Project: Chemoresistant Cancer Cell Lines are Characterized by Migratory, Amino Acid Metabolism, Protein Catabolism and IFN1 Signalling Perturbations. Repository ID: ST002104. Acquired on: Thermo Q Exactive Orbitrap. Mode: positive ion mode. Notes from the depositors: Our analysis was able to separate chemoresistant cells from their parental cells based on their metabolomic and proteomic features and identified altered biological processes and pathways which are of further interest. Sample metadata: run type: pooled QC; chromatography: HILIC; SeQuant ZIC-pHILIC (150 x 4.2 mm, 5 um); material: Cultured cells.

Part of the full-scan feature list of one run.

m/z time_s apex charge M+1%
232.8418 1099 4.4e6 - -
259.0250 1099 2.1e6 - -
440.7867 1099 1.3e6 - -
841.8667 1099 9.0e5 - -
370.7537 1100 1.2e6 - -
278.8295 1101 1.8e6 - -
638.7010 1101 1.8e6 - -
139.0776 1101 9.0e5 - -
431.9346 1102 9.4e5 - -
476.7444 1103 2.1e6 - -
238.8756 1103 1.0e6 - -
640.6987 1103 1.2e6 - -
314.7873 1104 3.8e6 - -
338.8320 1104 3.7e6 - -
438.7884 1104 2.7e6 - -
216.8678 1104 1.7e6 - -
144.9668 1104 1.2e6 - -
276.8315 1105 5.3e6 - -
180.8717 1105 9.2e5 - -
538.7455 1106 1.7e6 - -
96.9279 1107 3.3e6 - -
234.8399 1107 1.4e6 - -
137.0600 1108 2.8e6 - -
144.9703 1108 2.3e6 - -
340.8298 1108 1.3e6 - -
146.9683 1108 9.9e5 - -
376.7878 1109 3.7e6 - -
137.0931 1110 1.4e6 - -
492.3031 1111 1.9e6 - -
139.0765 1111 8.1e5 - -
137.0515 1112 1.1e6 - -
676.6554 1113 8.2e5 - -
705.9398 1114 1.1e6 - -
359.7390 1114 3.1e6 - -
328.8418 1114 1.3e6 - -
210.8989 1114 1.2e6 - -
840.6092 1115 9.0e5 - -
137.0302 1116 9.6e5 - -
841.6996 1116 8.6e5 - -
206.1520 1120 8.7e5 - -
